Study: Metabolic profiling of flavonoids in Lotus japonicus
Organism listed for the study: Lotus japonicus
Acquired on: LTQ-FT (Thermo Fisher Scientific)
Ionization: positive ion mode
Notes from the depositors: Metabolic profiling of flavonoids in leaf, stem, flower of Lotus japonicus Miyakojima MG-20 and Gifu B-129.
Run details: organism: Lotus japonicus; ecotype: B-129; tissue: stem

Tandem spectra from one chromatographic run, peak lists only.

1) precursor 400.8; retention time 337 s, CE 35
> <peak mz="248.8" i="10"/>
> <peak mz="256.8" i="23"/>
> <peak mz="258.7" i="18"/>
> <peak mz="264.7" i="100"/>
> <peak mz="266.7" i="11"/>
> <peak mz="332.7" i="4"/>
> <peak mz="354.7" i="33"/>

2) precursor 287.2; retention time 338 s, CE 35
> <peak mz="112.6" i="9"/>
> <peak mz="112.8" i="8"/>
> <peak mz="190.2" i="8"/>
> <peak mz="200.5" i="9"/>
> <peak mz="212.7" i="59"/>
> <peak mz="212.9" i="100"/>
> <peak mz="218.9" i="20"/>
> <peak mz="226.7" i="8"/>
> <peak mz="240.7" i="18"/>
> <peak mz="240.9" i="10"/>

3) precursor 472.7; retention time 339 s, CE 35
> <peak mz="320.6" i="44"/>
> <peak mz="330.6" i="19"/>
> <peak mz="336.6" i="55"/>
> <peak mz="338.6" i="14"/>
> <peak mz="340.5" i="12"/>
> <peak mz="346.4" i="13"/>
> <peak mz="346.6" i="13"/>
> <peak mz="388.5" i="100"/>
> <peak mz="404.5" i="62"/>
> <peak mz="426.5" i="17"/>

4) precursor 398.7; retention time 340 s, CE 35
> <peak mz="114.8" i="4"/>
> <peak mz="254.8" i="44"/>
> <peak mz="256.7" i="100"/>
> <peak mz="264.8" i="42"/>
> <peak mz="266.7" i="33"/>
> <peak mz="272.6" i="5"/>
> <peak mz="352.7" i="4"/>
> <peak mz="362.7" i="4"/>

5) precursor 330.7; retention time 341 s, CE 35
> <peak mz="244.8" i="9"/>
> <peak mz="246.7" i="100"/>
> <peak mz="254.7" i="33"/>
> <peak mz="256.7" i="85"/>
> <peak mz="262.6" i="45"/>
> <peak mz="284.7" i="5"/>

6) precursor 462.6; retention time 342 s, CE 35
> <peak mz="318.6" i="29"/>
> <peak mz="320.6" i="100"/>
> <peak mz="328.6" i="6"/>
> <peak mz="330.5" i="12"/>
> <peak mz="334.6" i="11"/>
> <peak mz="336.6" i="57"/>
> <peak mz="376.6" i="5"/>
> <peak mz="378.5" i="39"/>
> <peak mz="388.6" i="6"/>
> <peak mz="394.5" i="37"/>

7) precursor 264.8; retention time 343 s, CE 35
> <peak mz="112.7" i="100"/>
> <peak mz="114.8" i="7"/>

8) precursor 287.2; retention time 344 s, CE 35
> <peak mz="208.8" i="38"/>
> <peak mz="209.8" i="24"/>
> <peak mz="210.9" i="44"/>
> <peak mz="211.1" i="35"/>
> <peak mz="212.9" i="47"/>
> <peak mz="247.8" i="60"/>
> <peak mz="248.1" i="39"/>
> <peak mz="249.8" i="100"/>
> <peak mz="268.8" i="32"/>
> <peak mz="269.0" i="33"/>

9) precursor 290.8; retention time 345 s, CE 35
> <peak mz="206.8" i="100"/>

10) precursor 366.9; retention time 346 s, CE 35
> <peak mz="208.9" i="30"/>
> <peak mz="233.9" i="4"/>
> <peak mz="282.7" i="100"/>
> <peak mz="283.8" i="6"/>

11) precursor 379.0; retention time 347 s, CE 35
> <peak mz="208.9" i="100"/>
> <peak mz="209.9" i="4"/>
> <peak mz="247.8" i="12"/>
> <peak mz="309.9" i="12"/>

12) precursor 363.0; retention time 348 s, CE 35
> <peak mz="192.9" i="100"/>
> <peak mz="194.0" i="6"/>
> <peak mz="208.9" i="70"/>
> <peak mz="209.9" i="4"/>
> <peak mz="231.9" i="50"/>
> <peak mz="345.9" i="5"/>

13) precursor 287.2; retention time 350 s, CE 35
> <peak mz="156.0" i="18"/>
> <peak mz="208.8" i="11"/>
> <peak mz="211.0" i="13"/>
> <peak mz="212.7" i="34"/>
> <peak mz="225.0" i="15"/>
> <peak mz="247.9" i="43"/>
> <peak mz="249.9" i="59"/>
> <peak mz="250.9" i="11"/>
> <peak mz="267.9" i="11"/>
> <peak mz="268.9" i="100"/>

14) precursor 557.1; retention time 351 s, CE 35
> <peak mz="385.9" i="100"/>
> <peak mz="387.9" i="17"/>
> <peak mz="423.7" i="59"/>
> <peak mz="424.9" i="90"/>
> <peak mz="425.8" i="19"/>
> <peak mz="481.7" i="17"/>
> <peak mz="482.7" i="17"/>
> <peak mz="520.6" i="18"/>
> <peak mz="520.7" i="23"/>
> <peak mz="537.8" i="18"/>

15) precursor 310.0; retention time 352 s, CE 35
> <peak mz="176.8" i="17"/>
> <peak mz="203.9" i="26"/>
> <peak mz="212.7" i="21"/>
> <peak mz="244.0" i="22"/>
> <peak mz="245.0" i="19"/>
> <peak mz="246.0" i="54"/>
> <peak mz="246.9" i="17"/>
> <peak mz="267.8" i="53"/>
> <peak mz="281.9" i="100"/>
> <peak mz="282.9" i="13"/>

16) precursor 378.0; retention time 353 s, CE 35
> <peak mz="208.9" i="7"/>
> <peak mz="231.8" i="6"/>
> <peak mz="243.9" i="5"/>
> <peak mz="308.9" i="13"/>
> <peak mz="309.9" i="100"/>
> <peak mz="310.9" i="14"/>

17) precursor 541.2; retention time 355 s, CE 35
> <peak mz="301.9" i="5"/>
> <peak mz="347.1" i="16"/>
> <peak mz="379.1" i="100"/>
> <peak mz="379.9" i="12"/>
> <peak mz="380.1" i="13"/>
> <peak mz="407.8" i="6"/>
> <peak mz="443.9" i="4"/>

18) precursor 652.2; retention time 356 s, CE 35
> <peak mz="195.0" i="15"/>
> <peak mz="324.8" i="10"/>
> <peak mz="325.1" i="6"/>
> <peak mz="356.3" i="12"/>
> <peak mz="356.8" i="34"/>
> <peak mz="357.7" i="5"/>
> <peak mz="448.9" i="8"/>
> <peak mz="518.8" i="100"/>
> <peak mz="519.7" i="11"/>
> <peak mz="553.8" i="5"/>

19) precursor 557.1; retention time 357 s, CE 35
> <peak mz="285.9" i="78"/>
> <peak mz="286.8" i="49"/>
> <peak mz="332.7" i="66"/>
> <peak mz="376.8" i="59"/>
> <peak mz="458.7" i="62"/>
> <peak mz="459.6" i="100"/>
> <peak mz="459.8" i="90"/>
> <peak mz="519.8" i="87"/>
> <peak mz="520.7" i="71"/>
> <peak mz="538.7" i="63"/>

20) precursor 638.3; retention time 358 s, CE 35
> <peak mz="194.9" i="24"/>
> <peak mz="324.7" i="25"/>
> <peak mz="325.0" i="22"/>
> <peak mz="356.7" i="39"/>
> <peak mz="518.7" i="100"/>
> <peak mz="519.8" i="14"/>
> <peak mz="539.6" i="13"/>
> <peak mz="539.8" i="16"/>
> <peak mz="540.2" i="10"/>
> <peak mz="540.7" i="10"/>

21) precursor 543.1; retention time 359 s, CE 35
> <peak mz="301.9" i="17"/>
> <peak mz="347.0" i="29"/>
> <peak mz="347.9" i="14"/>
> <peak mz="379.1" i="71"/>
> <peak mz="380.0" i="100"/>
> <peak mz="380.9" i="28"/>
> <peak mz="443.9" i="68"/>
> <peak mz="444.9" i="73"/>
> <peak mz="445.8" i="25"/>
> <peak mz="523.9" i="20"/>

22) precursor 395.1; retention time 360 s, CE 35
> <peak mz="198.8" i="39"/>
> <peak mz="218.9" i="56"/>
> <peak mz="247.8" i="23"/>
> <peak mz="248.0" i="22"/>
> <peak mz="296.9" i="27"/>
> <peak mz="304.1" i="47"/>
> <peak mz="304.9" i="100"/>
> <peak mz="305.9" i="48"/>
> <peak mz="376.9" i="63"/>
> <peak mz="377.8" i="22"/>

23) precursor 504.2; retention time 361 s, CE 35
> <peak mz="148.0" i="100"/>
> <peak mz="356.9" i="5"/>
> <peak mz="367.1" i="5"/>
> <peak mz="405.8" i="9"/>

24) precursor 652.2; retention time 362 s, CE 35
> <peak mz="294.7" i="36"/>
> <peak mz="324.8" i="78"/>
> <peak mz="486.6" i="42"/>
> <peak mz="486.8" i="37"/>
> <peak mz="503.9" i="40"/>
> <peak mz="504.8" i="100"/>
> <peak mz="552.8" i="54"/>
> <peak mz="554.4" i="25"/>
> <peak mz="554.7" i="48"/>
> <peak mz="554.9" i="42"/>

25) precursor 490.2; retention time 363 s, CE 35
> <peak mz="148.0" i="100"/>
> <peak mz="263.9" i="13"/>
> <peak mz="443.0" i="4"/>

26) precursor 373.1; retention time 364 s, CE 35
> <peak mz="145.9" i="100"/>
> <peak mz="148.0" i="19"/>
> <peak mz="292.7" i="77"/>

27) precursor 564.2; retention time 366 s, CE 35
> <peak mz="254.9" i="100"/>
> <peak mz="255.8" i="5"/>
> <peak mz="416.8" i="42"/>
> <peak mz="464.8" i="5"/>
> <peak mz="465.9" i="8"/>
> <peak mz="466.9" i="4"/>

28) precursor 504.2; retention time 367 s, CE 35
> <peak mz="147.9" i="100"/>

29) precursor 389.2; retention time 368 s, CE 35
> <peak mz="126.9" i="4"/>
> <peak mz="140.9" i="4"/>
> <peak mz="194.9" i="100"/>

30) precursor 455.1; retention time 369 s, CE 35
> <peak mz="292.7" i="32"/>
> <peak mz="293.0" i="34"/>
> <peak mz="355.7" i="24"/>
> <peak mz="356.4" i="24"/>
> <peak mz="356.9" i="29"/>
> <peak mz="365.4" i="25"/>
> <peak mz="418.7" i="24"/>
> <peak mz="435.9" i="100"/>
> <peak mz="436.4" i="23"/>
> <peak mz="436.8" i="24"/>
